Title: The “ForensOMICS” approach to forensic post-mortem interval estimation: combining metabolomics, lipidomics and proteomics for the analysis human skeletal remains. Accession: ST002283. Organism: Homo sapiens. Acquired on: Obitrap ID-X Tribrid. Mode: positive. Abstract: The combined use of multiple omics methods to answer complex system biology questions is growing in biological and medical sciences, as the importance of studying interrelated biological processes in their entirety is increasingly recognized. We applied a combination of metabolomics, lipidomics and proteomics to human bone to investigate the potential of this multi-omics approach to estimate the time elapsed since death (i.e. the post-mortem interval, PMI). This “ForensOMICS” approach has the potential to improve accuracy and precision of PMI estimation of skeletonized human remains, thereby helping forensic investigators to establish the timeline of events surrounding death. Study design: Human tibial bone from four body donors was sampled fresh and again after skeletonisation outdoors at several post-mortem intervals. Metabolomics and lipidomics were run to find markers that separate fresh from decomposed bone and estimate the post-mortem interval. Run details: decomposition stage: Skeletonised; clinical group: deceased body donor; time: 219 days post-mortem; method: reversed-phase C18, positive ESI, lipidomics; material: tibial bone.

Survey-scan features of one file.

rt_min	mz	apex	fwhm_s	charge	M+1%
11.87	719.575	2.2e5	7	1	67
11.88	696.574	4.9e5	9	1	56
11.89	793.667	1.7e5	10	-	-
11.90	788.711	5.8e5	9	1	61
11.90	504.367	3.4e5	4	-	-
11.90	865.595	3.3e5	5	-	-
11.90	822.572	3.3e5	4	-	-
11.90	950.814	2.8e5	5	1	71
11.90	816.742	2.7e5	9	1	67
11.90	378.330	2.0e5	3	-	-
11.90	642.111	1.9e5	7	-	-
11.90	976.870	1.6e5	14	-	-
11.90	766.764	1.6e5	4	-	-
11.91	896.768	6.5e5	6	-	-
11.91	922.784	6.0e5	6	1	63
11.91	924.797	4.6e5	6	-	-
11.91	922.839	2.9e5	4	1	51
11.91	576.550	2.6e5	3	-	-
11.91	873.730	2.5e5	6	1	58
11.91	1138.920	2.1e5	5	1	83
11.91	799.677	4.1e5	6	1	50
11.91	602.565	2.9e5	8	1	63
11.91	894.809	2.1e5	5	1	85
11.91	948.856	2.0e5	8	-	-
11.93	920.825	2.5e5	8	1	64
11.94	949.861	1.7e5	6	-	-
11.95	841.666	1.8e5	7	-	-
11.95	734.736	1.7e5	5	-	-
11.96	825.693	5.8e5	8	1	75
11.97	851.708	6.8e5	9	1	74
11.97	651.789	1.7e5	16	-	-
11.98	679.638	2.5e5	5	1	45
12.03	925.797	4.2e5	7	-	-
12.03	940.829	3.4e5	3	1	47
12.03	919.713	3.3e5	5	-	-
12.03	893.697	3.1e5	7	1	55
12.03	470.852	2.1e5	11	-	-
12.04	554.392	2.4e5	10	-	-
12.05	409.372	2.0e5	11	-	-
12.05	732.599	2.0e5	4	-	-
12.05	602.943	1.8e5	7	-	-
12.09	813.693	3.6e5	7	1	57
12.09	725.680	6.8e5	5	1	46
12.10	810.749	7.5e5	11	-	-
12.10	558.417	2.9e5	10	-	-
12.10	881.115	2.1e5	13	-	-
12.10	780.779	2.0e5	5	-	-
12.11	627.101	2.9e5	3	-	-
12.11	798.744	2.6e5	5	-	-
12.11	948.779	2.2e5	5	1	92
12.11	753.471	1.6e5	7	-	-
12.12	736.754	2.3e5	5	1	54
12.13	840.712	1.9e5	11	-	-
12.13	568.478	1.7e5	17	-	-
12.16	839.708	4.1e5	7	-	-
12.16	1185.847	1.8e5	12	-	-
12.18	636.780	3.7e5	6	-	-
12.19	429.318	1.8e5	5	-	-
12.22	914.814	2.8e5	8	1	73
12.22	954.832	2.4e5	6	1	51
12.22	1153.939	1.8e5	4	-	-
12.22	828.712	1.7e5	6	-	-
12.22	886.784	5.7e5	8	1	63
12.22	658.628	4.5e5	6	1	47
12.22	865.725	2.0e5	13	-	-
12.22	627.436	1.9e5	11	-	-
12.27	787.637	4.6e5	6	1	46
12.27	590.566	2.8e5	6	1	48
12.31	873.730	5.1e5	12	1	72
12.31	952.830	4.8e5	8	1	72
12.31	903.739	1.6e5	6	1	75
12.32	927.817	5.9e5	5	-	-
12.33	899.735	1.9e5	5	-	-
12.35	919.785	4.7e5	5	-	-
12.35	514.375	2.1e5	8	2	67
12.35	549.507	1.8e5	17	-	-
12.35	487.360	1.8e5	15	-	-
12.35	1185.846	1.7e5	9	-	-
12.35	539.718	1.6e5	11	-	-
12.37	839.787	4.5e5	5	1	32
12.38	730.583	1.9e5	5	-	-
12.39	855.730	3.3e5	8	-	-
12.39	869.698	3.3e5	7	-	-
12.39	853.796	2.5e5	6	-	-
12.42	801.693	2.6e5	5	1	65
12.42	934.784	2.8e5	6	1	95
12.42	870.700	1.7e5	8	-	-
12.43	889.726	7.8e5	6	1	55
12.43	604.581	7.0e5	5	-	-
12.43	902.627	3.3e5	3	-	-
12.43	750.733	2.1e5	7	-	-
12.43	469.862	1.7e5	5	-	-
12.44	461.363	2.0e5	7	-	-
12.47	895.713	5.8e5	6	1	56
12.47	641.777	1.6e5	6	-	-
12.48	927.815	7.1e5	6	-	-
12.48	916.829	6.8e5	5	1	62
12.48	926.815	5.2e5	12	-	-
12.48	942.844	4.9e5	2	1	45
12.48	880.614	4.5e5	7	-	-
